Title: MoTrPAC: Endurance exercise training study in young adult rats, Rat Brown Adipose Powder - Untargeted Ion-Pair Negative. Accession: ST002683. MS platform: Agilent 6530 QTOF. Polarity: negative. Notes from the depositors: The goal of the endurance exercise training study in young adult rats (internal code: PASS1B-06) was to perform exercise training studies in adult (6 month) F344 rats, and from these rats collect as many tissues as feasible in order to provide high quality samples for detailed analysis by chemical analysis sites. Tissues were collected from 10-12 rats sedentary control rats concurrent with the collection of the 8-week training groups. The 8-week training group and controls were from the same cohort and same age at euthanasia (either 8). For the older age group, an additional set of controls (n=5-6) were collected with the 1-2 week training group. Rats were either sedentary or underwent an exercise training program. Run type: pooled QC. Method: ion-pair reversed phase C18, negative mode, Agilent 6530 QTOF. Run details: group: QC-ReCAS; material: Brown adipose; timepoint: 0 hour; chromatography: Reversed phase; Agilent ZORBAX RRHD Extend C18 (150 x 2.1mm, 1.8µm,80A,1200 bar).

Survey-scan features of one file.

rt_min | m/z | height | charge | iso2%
7.73 | 662.989 | 3.0e3 | 1 | -
7.73 | 299.160 | 2.9e3 | - | -
7.73 | 188.018 | 2.7e3 | - | -
7.73 | 583.962 | 2.3e3 | - | -
7.73 | 472.003 | 2.1e3 | - | -
7.73 | 664.963 | 2.0e3 | 1 | -
7.73 | 385.002 | 1.9e3 | - | -
7.73 | 486.959 | 1.9e3 | - | -
7.73 | 392.141 | 1.9e3 | - | -
7.75 | 587.003 | 7.3e3 | - | -
7.75 | 507.976 | 4.4e3 | - | -
7.75 | 223.021 | 4.1e3 | - | -
7.75 | 545.015 | 4.1e3 | 1 | -
7.75 | 546.990 | 3.7e3 | 1 | -
7.75 | 401.957 | 3.5e3 | - | -
7.75 | 215.922 | 3.3e3 | - | -
7.75 | 485.961 | 1.8e3 | - | -
7.77 | 425.973 | 5.5e3 | - | -
7.77 | 319.955 | 3.3e3 | - | -
7.77 | 390.001 | 2.8e3 | - | -
7.77 | 375.146 | 2.1e3 | - | -
7.78 | 179.965 | 2.3e3 | - | -
7.78 | 428.947 | 2.1e3 | - | -
7.80 | 383.985 | 5.1e3 | - | -
7.80 | 465.987 | 3.2e3 | - | -
7.80 | 525.945 | 2.1e3 | - | -
7.82 | 468.960 | 2.6e3 | - | -
7.83 | 222.953 | 4.1e3 | - | -
7.83 | 392.971 | 1.9e3 | - | -
7.88 | 429.988 | 5.7e3 | 1 | -
7.88 | 505.975 | 2.6e3 | - | -
7.88 | 524.983 | 2.3e3 | - | -
7.88 | 240.925 | 1.9e3 | - | -
7.90 | 405.032 | 7.5e3 | 1 | -
7.90 | 420.999 | 6.9e3 | - | -
7.90 | 492.985 | 6.7e3 | 1 | -
7.90 | 993.081 | 5.6e3 | 1 | 13
7.90 | 971.100 | 5.5e3 | 1 | -
7.90 | 427.013 | 5.5e3 | 1 | -
7.90 | 1015.063 | 4.0e3 | - | -
7.90 | 503.000 | 3.9e3 | 1 | -
7.90 | 839.004 | 2.7e3 | 1 | -
7.90 | 527.959 | 2.6e3 | - | -
7.90 | 661.080 | 2.4e3 | - | -
7.90 | 422.015 | 2.3e3 | - | -
7.90 | 438.970 | 2.3e3 | - | -
7.90 | 508.949 | 2.2e3 | - | -
7.90 | 393.119 | 1.8e3 | - | -
7.90 | 441.946 | 1.8e3 | - | -
7.92 | 754.023 | 6.6e3 | 1 | -
7.92 | 422.954 | 6.6e3 | - | -
7.92 | 423.971 | 4.3e3 | 1 | -
7.92 | 577.961 | 3.8e3 | - | -
7.92 | 386.025 | 3.0e3 | - | -
7.92 | 748.007 | 2.8e3 | - | -
7.92 | 832.983 | 2.8e3 | - | -
7.92 | 481.013 | 2.3e3 | - | -
7.92 | 571.945 | 1.8e3 | - | -
7.92 | 656.922 | 1.8e3 | - | -
7.92 | 1100.044 | 1.8e3 | - | -
7.93 | 486.967 | 5.1e3 | - | -
7.95 | 662.939 | 1.9e3 | - | -
8.02 | 671.076 | 5.9e3 | 1 | -
8.02 | 686.086 | 3.2e3 | 1 | -
8.03 | 410.035 | 3.3e3 | - | -
8.03 | 717.068 | 2.2e3 | - | -
8.03 | 1058.145 | 2.2e3 | - | -
8.03 | 516.995 | 2.1e3 | - | -
8.03 | 446.967 | 2.1e3 | - | -
8.03 | 453.999 | 1.8e3 | - | -
8.03 | 708.071 | 1.8e3 | - | -
8.05 | 432.017 | 7.5e3 | 1 | -
8.05 | 447.029 | 5.6e3 | - | -
8.05 | 725.109 | 5.5e3 | 1 | -
8.05 | 732.080 | 3.6e3 | 1 | -
8.05 | 384.032 | 2.5e3 | - | -
8.05 | 369.022 | 2.3e3 | - | -
8.05 | 747.091 | 2.3e3 | - | -
8.05 | 1080.122 | 2.0e3 | - | -
8.05 | 817.056 | 1.8e3 | - | -
8.07 | 532.007 | 1.9e3 | - | -
8.10 | 243.900 | 3.6e3 | - | -
8.17 | 124.984 | 3.3e3 | - | -
8.25 | 565.837 | 2.2e3 | - | -
8.25 | 650.815 | 2.1e3 | - | -
8.25 | 395.882 | 2.0e3 | - | -
8.33 | 225.927 | 7.2e3 | - | -
8.33 | 480.860 | 2.0e3 | - | -
8.35 | 231.943 | 2.5e3 | - | -
8.40 | 358.199 | 2.1e3 | 1 | -
8.43 | 486.876 | 2.5e3 | - | -
8.43 | 401.899 | 2.4e3 | - | -
8.43 | 571.854 | 2.1e3 | - | -
8.48 | 1037.933 | 4.4e3 | - | -
8.52 | 360.073 | 4.5e3 | - | -
8.52 | 532.043 | 2.5e3 | - | -
8.53 | 444.027 | 6.8e3 | - | -
8.53 | 513.036 | 6.1e3 | 1 | -
8.53 | 510.060 | 5.9e3 | 1 | -
8.53 | 509.994 | 4.8e3 | 1 | -
8.53 | 707.136 | 4.5e3 | - | -
8.53 | 78.960 | 3.0e3 | - | -
8.53 | 529.002 | 2.4e3 | - | -
8.53 | 453.016 | 2.4e3 | - | -
8.53 | 1185.081 | 2.3e3 | 1 | -
8.53 | 464.974 | 2.1e3 | - | -
8.53 | 1054.200 | 1.8e3 | - | -
8.55 | 1055.200 | 7.5e3 | 1 | 15
8.55 | 437.214 | 7.5e3 | 1 | -
8.55 | 300.107 | 6.4e3 | 1 | -
8.55 | 504.045 | 5.6e3 | 1 | -
8.55 | 461.996 | 5.1e3 | - | -
8.55 | 1163.103 | 4.9e3 | 1 | 18
8.55 | 879.038 | 4.8e3 | 1 | -
8.55 | 587.148 | 4.8e3 | 1 | -
8.55 | 791.086 | 4.4e3 | - | -
8.55 | 1169.123 | 4.4e3 | 1 | 15
8.55 | 507.020 | 4.4e3 | 1 | -
8.55 | 450.041 | 4.2e3 | 1 | -
8.55 | 815.026 | 4.0e3 | - | -
8.55 | 526.026 | 3.5e3 | - | -
8.55 | 730.120 | 3.3e3 | - | -
8.55 | 1077.181 | 3.2e3 | - | -
8.55 | 813.071 | 3.2e3 | - | -
8.55 | 816.040 | 3.0e3 | 1 | -
8.55 | 530.960 | 2.9e3 | - | -
8.55 | 737.083 | 2.8e3 | 1 | -
8.55 | 1096.103 | 2.8e3 | 1 | 47
8.55 | 1162.087 | 2.3e3 | - | -
8.55 | 1073.154 | 2.1e3 | 2 | -
8.55 | 1140.105 | 1.9e3 | 1 | 53
8.55 | 499.990 | 1.9e3 | - | -
8.55 | 586.049 | 1.8e3 | - | -
8.57 | 368.038 | 5.7e3 | 1 | -
8.57 | 793.044 | 5.1e3 | - | -
8.57 | 443.987 | 3.1e3 | - | -
8.57 | 594.973 | 2.7e3 | - | -
8.57 | 964.015 | 2.4e3 | 1 | -
8.57 | 337.019 | 2.3e3 | - | -
8.57 | 274.024 | 2.1e3 | - | -
8.57 | 1081.141 | 2.0e3 | - | -
8.57 | 670.092 | 2.0e3 | - | -
8.57 | 608.030 | 1.9e3 | - | -
8.57 | 1062.666 | 1.9e3 | - | -
8.57 | 385.085 | 1.8e3 | - | -
8.58 | 885.056 | 4.8e3 | 1 | -
8.58 | 325.108 | 4.7e3 | - | -
8.58 | 132.924 | 3.1e3 | - | -
8.58 | 535.019 | 2.5e3 | - | -
8.58 | 679.950 | 2.5e3 | - | -
8.60 | 130.944 | 6.0e3 | - | -
8.60 | 600.989 | 3.9e3 | - | -
8.60 | 1011.310 | 3.9e3 | - | -
8.60 | 970.034 | 2.8e3 | - | -
8.62 | 116.929 | 3.3e3 | - | -
8.62 | 685.966 | 3.3e3 | - | -
8.63 | 161.914 | 6.5e3 | - | -
8.63 | 115.921 | 2.6e3 | - | -
8.65 | 309.112 | 3.6e3 | 1 | -
8.68 | 243.900 | 2.9e3 | - | -
8.70 | 222.952 | 3.1e3 | - | -
8.70 | 383.984 | 2.0e3 | - | -
8.85 | 565.838 | 2.4e3 | - | -
8.86 | 480.860 | 2.2e3 | - | -
8.88 | 571.854 | 2.4e3 | - | -
8.90 | 225.927 | 6.5e3 | - | -
8.90 | 463.012 | 2.3e3 | - | -
8.90 | 231.944 | 2.3e3 | - | -
8.93 | 401.899 | 2.7e3 | - | -
8.95 | 395.882 | 2.0e3 | - | -
8.95 | 735.792 | 2.0e3 | - | -
8.96 | 650.815 | 2.1e3 | - | -
8.96 | 316.922 | 2.0e3 | - | -
8.98 | 656.832 | 2.0e3 | - | -
9.00 | 328.045 | 3.9e3 | - | -
9.01 | 245.034 | 2.8e3 | - | -
9.01 | 327.037 | 1.9e3 | - | -
9.05 | 740.086 | 4.5e3 | - | -
9.05 | 980.188 | 3.7e3 | 1 | 27
9.05 | 762.068 | 3.1e3 | - | -
9.05 | 847.046 | 1.9e3 | - | -
9.06 | 734.067 | 4.1e3 | 1 | -
9.06 | 671.075 | 2.4e3 | - | -
9.06 | 844.359 | 2.3e3 | 1 | 22
9.08 | 667.064 | 4.5e3 | 1 | 62
9.08 | 57.977 | 3.2e3 | - | -
9.08 | 677.090 | 2.8e3 | - | -
9.08 | 939.202 | 2.1e3 | 2 | -
9.10 | 756.050 | 3.3e3 | 1 | -
9.11 | 773.197 | 3.9e3 | 1 | -
9.11 | 661.127 | 2.0e3 | - | -
9.11 | 841.029 | 1.8e3 | - | -
9.11 | 1002.171 | 1.8e3 | 1 | -
9.13 | 576.104 | 3.0e3 | 1 | -
9.13 | 932.021 | 2.0e3 | - | -
9.16 | 223.979 | 2.6e3 | - | -
9.16 | 214.987 | 1.9e3 | - | -
9.18 | 117.019 | 3.4e3 | - | -
9.18 | 338.067 | 2.7e3 | - | -
9.18 | 201.997 | 2.4e3 | - | -
